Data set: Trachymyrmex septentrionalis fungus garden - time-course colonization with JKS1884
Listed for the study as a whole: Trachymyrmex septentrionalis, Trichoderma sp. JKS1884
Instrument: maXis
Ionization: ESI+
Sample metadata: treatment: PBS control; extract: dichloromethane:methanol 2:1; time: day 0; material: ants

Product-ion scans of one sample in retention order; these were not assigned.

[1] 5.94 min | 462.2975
95.088 13
98.989 11
100.080 9
105.079 10
107.090 8
109.103 8
119.080 7
135.119 8
137.115 6
142.032 8
152.150 8
155.012 7
198.056 6
199.954 8
210.974 6
214.983 8
220.187 6
257.148 6
263.161 7
290.283 100
291.286 29
308.294 36
309.291 16
331.209 6
388.259 11
428.075 6
459.105 8
462.293 13

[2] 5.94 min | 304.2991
95.089 7
109.105 5
124.049 5
140.133 4
146.059 4
167.017 7
171.021 7
197.055 5
199.145 5
212.236 100
213.247 10
215.047 4
221.004 8
235.167 5
243.855 5
246.138 5
246.198 5
251.126 6
279.145 4
302.313 7
304.298 87

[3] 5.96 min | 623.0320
125.993 4
245.937 4
269.936 4
287.946 5
289.945 7
290.925 4
291.941 4
329.955 5
331.953 12
333.950 4
351.958 10
353.954 6
373.964 4
391.975 4
393.970 22
395.968 4
413.977 16
415.972 14
455.987 20
457.983 7
475.993 23
477.988 38
478.985 4
540.006 100
541.008 12
558.015 34
559.019 5
623.033 95

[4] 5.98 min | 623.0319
125.993 4
269.935 5
287.946 5
289.943 7
290.929 4
291.940 4
311.948 4
329.959 4
331.955 11
333.950 4
351.960 9
352.942 4
353.954 4
373.963 4
393.971 24
395.963 5
413.976 13
415.973 12
455.986 21
457.983 6
475.994 23
477.990 40
478.986 5
540.006 100
541.007 11
558.017 33
559.021 4
623.032 92

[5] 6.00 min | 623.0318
269.938 4
289.942 7
290.927 5
291.940 4
331.953 11
351.961 8
353.953 4
373.965 4
393.969 18
413.976 13
415.972 12
455.988 17
457.981 6
475.993 22
477.988 35
478.989 5
540.006 91
541.007 11
558.016 30
559.018 4
623.032 100

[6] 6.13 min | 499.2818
104.112 2
120.968 4
135.123 1
146.001 4
164.007 4
176.994 2
184.076 4
185.075 2
195.003 9
228.979 3
246.991 1
264.996 1
308.936 1
313.273 2
339.225 1
339.289 26
340.232 1
340.294 3
379.280 2
441.240 14
457.194 4
459.182 2
459.247 100
460.253 5
475.212 19
476.215 3
477.218 1
493.224 1

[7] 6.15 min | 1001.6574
104.109 17
184.074 37
185.087 1
240.102 2
258.105 1
339.295 3
340.281 1
482.351 1
485.259 2
486.271 1
504.339 5
505.354 1
522.355 100
523.357 33
524.371 4
544.335 5
545.342 2

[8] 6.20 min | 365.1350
180.984 4
185.025 4
228.985 5
277.126 5
308.118 5
322.211 4
335.160 4
339.130 5
365.134 100

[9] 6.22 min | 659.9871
135.120 5
136.123 5
155.089 4
161.024 7
184.902 6
188.181 5
191.181 5
206.196 5
208.202 11
232.060 5
235.079 5
243.108 5
266.987 5
307.970 5
318.240 5
322.262 5
325.229 6
336.321 6
337.326 4
341.246 5
365.133 100
366.128 25
488.959 5
502.497 10
520.502 9
521.512 6
602.305 5
622.037 6

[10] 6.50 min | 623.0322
125.994 4
269.938 5
287.947 5
289.944 9
290.927 4
291.938 4
292.925 4
309.951 4
329.956 5
331.952 12
333.945 4
351.958 9
353.954 5
373.965 4
393.971 24
395.965 6
413.975 15
415.972 16
455.988 22
457.981 6
475.993 24
477.988 40
478.986 4
540.005 100
541.007 11
558.016 34
559.016 4
623.032 95

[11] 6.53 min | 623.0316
269.935 4
287.948 4
289.941 7
290.926 4
291.939 4
329.958 5
331.953 11
333.950 4
351.959 9
353.955 4
373.964 4
393.969 21
395.966 5
413.976 16
415.973 13
455.987 21
457.982 6
475.993 23
477.989 39
478.985 4
540.005 100
541.008 13
558.017 33
559.018 4
623.032 99

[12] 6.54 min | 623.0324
245.936 3
269.937 5
274.934 3
287.947 4
289.944 7
290.929 4
291.937 4
311.948 3
329.958 5
331.955 11
333.950 3
351.959 10
353.957 4
373.961 5
393.971 26
395.966 5
413.975 14
415.972 14
455.987 21
457.984 7
475.993 25
477.989 37
478.991 4
494.005 3
540.006 100
541.008 13
558.017 33
623.032 82

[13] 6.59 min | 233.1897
107.054 29
108.065 9
121.099 5
133.068 6
135.078 22
143.085 8
157.021 6
168.951 6
174.103 5
174.142 6
189.125 5
189.167 6
201.136 7
203.149 8
217.158 63
218.166 15
230.077 6
231.138 7
233.189 100

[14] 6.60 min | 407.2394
98.064 6
131.051 30
132.053 7
134.068 10
137.060 9
145.066 28
146.067 13
149.059 100
150.063 14
151.076 64
152.080 19
159.083 21
163.076 67
164.080 7
175.111 9
178.095 8
213.112 10
235.095 13
265.260 7
295.114 8
347.215 9
348.221 13
387.332 9
388.330 22
389.326 9
404.348 22
405.352 10
407.237 36

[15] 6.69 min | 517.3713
143.069 3
145.051 2
184.070 19
186.995 2
215.123 3
217.164 2
232.060 2
240.885 3
264.874 2
265.957 3
349.179 3
379.120 3
517.369 100

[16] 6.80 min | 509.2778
104.109 14
123.043 4
125.001 7
145.046 6
149.056 4
167.074 4
184.074 11
229.977 4
260.081 3
283.247 4
315.118 4
335.149 4
403.073 3
449.233 6
453.217 10
454.245 6
461.263 4
507.320 4
509.276 100

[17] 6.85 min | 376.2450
102.089 4
124.123 4
128.107 3
134.098 8
136.115 9
138.072 3
143.089 8
155.106 3
156.026 4
164.107 5
164.933 5
171.121 5
200.127 5
202.104 4
203.102 4
204.101 19
254.131 4
264.117 17
297.155 3
309.280 3
310.173 4
316.220 19
317.230 6
359.202 3
376.242 100

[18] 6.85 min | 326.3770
95.087 1
109.103 1
135.037 1
149.062 1
177.168 1
184.210 3
186.222 30
187.223 5
221.121 1
246.096 1
255.230 1
267.131 1
268.164 1
269.938 1
280.268 1
282.326 1
308.292 1
326.376 100

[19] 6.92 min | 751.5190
164.929 2
184.071 6
184.985 3
185.963 3
193.029 3
206.107 3
222.139 2
240.166 3
290.279 2
309.172 2
364.916 3
387.191 3
393.194 3
521.015 2
539.995 3
590.558 3
622.021 3
732.496 4
751.523 100

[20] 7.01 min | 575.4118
102.095 4
151.104 3
284.327 8
307.220 2
307.257 3
363.166 3
364.317 5
393.223 3
432.400 2
480.712 3
519.173 3
519.259 29
520.227 3
520.260 5
573.030 3
575.408 100

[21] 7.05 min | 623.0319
125.993 4
269.938 4
287.948 5
289.943 7
290.927 5
291.938 4
309.952 4
329.956 4
331.953 13
333.949 4
351.960 8
352.945 4
353.954 4
393.970 21
395.967 5
413.975 17
415.971 13
416.961 4
455.987 20
457.983 7
475.994 23
477.989 36
478.986 4
540.005 100
541.008 13
558.016 33
559.018 5
623.032 96

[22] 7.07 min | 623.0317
287.946 4
289.942 7
290.927 4
329.958 4
331.954 12
333.947 4
351.961 9
353.955 6
373.964 4
393.969 24
413.977 13
415.972 12
455.987 21
457.982 7
475.993 23
477.990 38
478.987 4
540.007 96
541.008 10
558.017 34
559.017 4
623.032 100

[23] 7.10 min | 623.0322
289.944 6
331.954 11
351.961 8
353.954 5
373.963 5
393.970 19
395.963 4
413.976 15
415.974 12
455.988 19
457.983 6
475.991 20
477.989 36
478.987 4
540.006 94
541.010 11
558.017 32
623.031 100

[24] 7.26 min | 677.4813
95.091 2
125.002 2
131.090 1
143.058 1
159.092 1
184.074 48
184.887 1
185.083 2
186.079 3
205.124 1
223.143 1
271.240 1
281.165 1
285.086 1
331.221 1
400.293 1
429.864 1
451.321 2
479.303 3
545.348 1
615.436 1
675.355 1
675.398 1
677.480 100

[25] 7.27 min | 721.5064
104.111 7
105.076 6
107.090 5
125.007 6
135.118 6
138.062 6
184.074 100
185.076 23
186.086 11
236.129 6
251.123 5
253.131 6
263.231 7
267.117 5
290.203 5
335.957 5
337.275 19
345.185 8
348.278 6
383.092 6
525.177 5
643.435 5
681.422 6
721.510 49

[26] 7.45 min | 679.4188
124.993 1
147.113 1
153.059 1
162.091 1
184.074 42
185.068 1
206.064 1
210.078 1
219.145 1
219.169 1
223.134 1
227.156 1
267.114 1
268.127 1
280.197 1
297.094 1
301.175 1
319.048 1
324.194 1
367.265 1
371.234 1
382.069 1
401.266 1
436.293 1
451.306 1
542.502 1
677.382 1
679.419 100

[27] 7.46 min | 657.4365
101.062 2
107.053 9
149.062 15
161.079 6
163.113 27
205.126 5
206.193 3
208.208 7
219.175 21
220.182 3
259.164 5
260.172 2
267.056 2
267.123 100
268.129 13
269.134 5
285.132 3
323.184 96
324.187 27
325.191 4
379.245 5
415.174 21
416.171 4
433.176 6
471.240 14
472.237 5
527.297 13
528.305 5

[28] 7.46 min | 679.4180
109.103 3
125.006 2
127.048 2
135.083 2
177.118 1
184.074 100
185.077 9
207.101 1
216.961 1
230.101 1
243.173 1
251.123 2
259.225 2
261.263 2
267.119 1
269.140 1
325.014 1
325.169 1
342.178 1
353.263 2
380.295 2
495.403 2
537.339 2
540.471 2
613.242 1
618.372 2
677.410 2
679.417 69

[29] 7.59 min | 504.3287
105.074 8
163.112 7
190.123 38
207.110 6
207.190 7
208.134 13
216.101 6
218.112 9
219.130 8
236.127 25
237.124 6
254.137 46
255.142 11
255.184 6
256.301 6
271.085 6
276.124 7
332.184 16
333.184 9
335.192 6
342.322 7
377.273 7
392.214 11
393.208 7
444.303 26
445.315 6
502.303 7
504.330 100

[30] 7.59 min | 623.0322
125.993 4
204.973 3
269.937 4
287.946 5
289.943 8
290.928 4
291.939 4
329.957 4
331.953 12
333.949 4
351.959 11
353.956 5
373.960 5
393.970 24
395.964 4
411.979 4
413.976 16
415.972 16
455.987 18
457.984 6
475.992 23
477.988 39
478.988 5
540.005 100
541.008 14
558.017 35
559.021 3
623.032 85

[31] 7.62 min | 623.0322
125.994 4
269.937 5
287.948 5
289.943 8
290.927 4
291.938 5
311.946 4
329.955 5
331.954 11
333.949 4
351.960 10
353.953 5
373.964 5
391.975 4
393.970 23
395.965 4
413.977 15
415.973 15
455.986 24
457.985 7
475.993 27
477.989 39
478.985 5
540.005 100
541.008 11
558.016 37
559.019 5
623.032 89

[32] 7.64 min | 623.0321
125.993 3
245.938 3
287.950 5
289.943 6
291.938 4
309.951 3
329.956 5
331.953 12
333.949 4
351.959 11
353.953 5
373.962 4
391.973 4
393.971 25
395.966 4
413.976 16
415.972 15
455.988 19
457.981 7
475.993 22
477.989 43
478.992 5
494.003 3
540.006 100
541.009 11
558.018 35
559.018 4
623.033 93

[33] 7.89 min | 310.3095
97.069 36
100.080 17
106.038 17
109.104 23
110.101 17
111.115 17
114.092 15
121.105 65
125.099 15
126.096 19
128.100 16
133.109 20
135.097 20
139.147 33
149.130 26
153.130 19
165.035 19
165.122 21
167.143 16
168.150 17
170.154 25
177.157 24
195.174 16
230.149 17
231.140 17
275.271 27
308.291 40
310.308 100

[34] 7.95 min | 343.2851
97.108 2
108.085 2
109.103 2
125.003 8
152.120 2
164.080 3
178.156 2
184.074 100
185.079 5
206.190 19
207.194 4
208.208 49
209.211 7
210.210 2
230.165 2
298.307 3
312.322 5
341.215 2
341.349 2
341.394 8

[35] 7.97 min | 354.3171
95.087 3
98.988 1
99.072 2
104.110 1
109.103 1
117.076 2
125.001 9
126.002 2
133.144 2
145.108 1
147.084 1
149.136 1
172.088 1
180.179 1
184.074 100
185.074 6
186.079 2
208.206 62
209.210 11
210.214 1
211.172 1
213.157 1
234.155 2
254.137 3
270.324 1
312.324 2
312.349 1
336.328 1

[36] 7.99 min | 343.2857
96.082 2
104.110 2
107.089 2
125.002 7
135.121 2
144.106 2
163.146 2
184.074 100
185.077 9
189.160 2
194.186 2
195.204 2
206.192 16
207.195 4
207.906 3
208.207 34
209.176 2
209.210 6
226.217 2
235.229 2
255.230 2
261.286 2
298.312 7
324.327 2
341.398 6

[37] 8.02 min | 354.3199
96.084 3
98.986 3
99.064 1
101.039 1
104.105 1
122.104 2
125.003 10
131.089 2
135.118 1
145.054 1
145.113 2
148.086 1
148.123 1
152.163 1
161.148 1
164.929 1
180.177 2
184.074 100
184.900 1
185.074 6
195.067 1
205.060 1
208.206 64
209.208 12
266.288 1
282.075 1
312.330 2
313.328 2

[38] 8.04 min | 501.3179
107.056 1
124.088 2
159.079 1
206.189 3
208.203 6
236.234 1
237.053 1
238.997 2
279.121 2
283.113 1
290.095 1
290.119 2
333.007 2
345.159 3
347.249 1
401.225 11
402.231 3
501.319 100

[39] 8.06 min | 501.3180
107.053 4
108.059 4
149.088 5
180.023 4
206.173 4
206.196 8
208.206 11
246.155 4
256.004 6
257.025 4
336.335 3
432.334 4
501.317 100

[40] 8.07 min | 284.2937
107.091 1
112.116 2
114.088 1
124.112 1
125.009 2
137.099 1
155.069 1
160.056 1
200.093 1
242.090 1
242.247 1
267.265 1
272.109 1
282.273 13
284.293 100

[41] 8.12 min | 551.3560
118.080 5
139.076 30
144.142 6
149.082 6
167.071 50
183.069 7
185.081 100
186.082 9
267.089 6
267.274 16
295.155 5
296.328 40
297.334 7
300.327 8
306.166 5
328.363 6
379.208 16
380.213 5
437.202 7
438.213 6
439.226 12
491.338 25
492.302 6
492.338 7
536.592 5
549.340 12
549.593 5
551.352 85

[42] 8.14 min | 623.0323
125.992 4
204.973 4
287.947 4
289.945 6
290.929 6
291.941 5
309.950 4
329.957 5
331.953 12
333.948 5
349.967 4
351.960 9
353.957 5
373.965 5
393.969 26
395.968 5
413.977 15
415.973 16
455.987 23
457.983 7
475.993 25
477.990 41
478.990 4
540.006 100
541.006 12
558.017 32
559.026 4
623.034 90

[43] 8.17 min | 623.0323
269.935 5
287.946 5
289.942 8
290.927 4
291.937 4
309.952 4
329.957 5
331.954 11
333.947 4
351.960 7
353.953 5
373.963 6
393.969 24
395.968 4
413.974 20
415.971 15
416.956 4
455.988 21
457.984 8
475.992 27
477.988 39
478.990 4
540.005 100
541.009 13
558.016 35
623.032 97

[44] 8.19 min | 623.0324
269.935 5
287.947 4
289.942 8
291.939 5
309.950 4
311.948 4
329.957 4
331.953 13
333.951 5
349.966 4
351.959 11
353.956 7
373.966 5
393.970 24
395.967 6
413.977 17
415.971 14
416.958 4
455.987 21
457.985 8
475.993 26
477.990 38
478.991 4
540.007 100
541.008 13
558.017 34
559.022 5
623.033 86

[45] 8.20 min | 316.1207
104.058 4
107.053 6
107.089 4
115.038 4
117.073 4
121.070 5
123.083 9
137.094 5
146.083 4
154.019 21
156.017 6
161.091 4
167.031 6
181.160 4
196.075 4
197.082 4
198.084 4
217.027 6
232.058 9
238.122 4
241.187 4
260.058 100
261.065 12
262.054 30
263.051 5
300.088 14
302.086 4
316.117 77

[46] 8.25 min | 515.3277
149.101 2
151.047 2
151.109 2
180.098 8
197.037 14
197.074 2
203.187 2
215.048 11
253.101 7
257.275 4
291.075 40
292.046 2
292.077 5
304.229 3
329.126 3
347.140 90
348.144 25
360.245 2
402.302 4
403.049 2
403.202 100
404.209 28
448.256 2
459.182 3
459.261 18
460.249 3
460.280 5
515.331 4

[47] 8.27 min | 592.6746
119.094 1
127.024 2
170.206 2
279.149 1
284.346 1
298.319 3
310.307 1
328.326 1
332.219 1
455.326 1
465.291 1
536.633 2
546.520 1
567.312 1
589.386 1
590.612 1
590.659 4
592.674 100

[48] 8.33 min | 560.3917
163.112 5
180.136 5
190.122 17
197.079 3
208.134 14
213.075 3
218.122 8
234.109 5
236.128 14
237.131 3
252.131 5
254.138 47
255.143 5
272.144 4
276.122 9
303.160 5
305.172 11
386.230 5
388.247 31
389.242 8
446.262 3
448.265 19
449.267 7
498.357 6
500.369 42
501.377 14
558.383 6
560.391 100

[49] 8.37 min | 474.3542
119.083 3
151.075 4
162.911 2
165.014 2
169.068 2
187.023 2
187.079 3
189.028 3
193.120 3
232.101 3
247.139 2
250.104 4
266.920 2
326.372 2
361.215 2
362.188 4
362.230 37
363.196 2
363.229 14
364.244 2
413.264 5
474.353 100

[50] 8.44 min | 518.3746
229.100 1
249.069 9
250.076 1
305.130 30
306.133 7
307.140 1
361.192 100
362.196 22
363.198 4
417.254 33
418.259 9
419.269 1
473.318 9
474.320 4
475.323 1

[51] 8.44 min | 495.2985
146.062 2
166.013 2
171.009 2
184.077 2
184.205 2
184.889 3
201.068 2
212.225 2
240.275 5
242.295 2
256.047 2
270.317 2
285.180 2
300.289 2
300.330 3
329.049 3
350.337 7
363.203 2
453.985 2
492.545 3
493.249 2
493.345 2
493.467 2
493.542 2
495.302 100
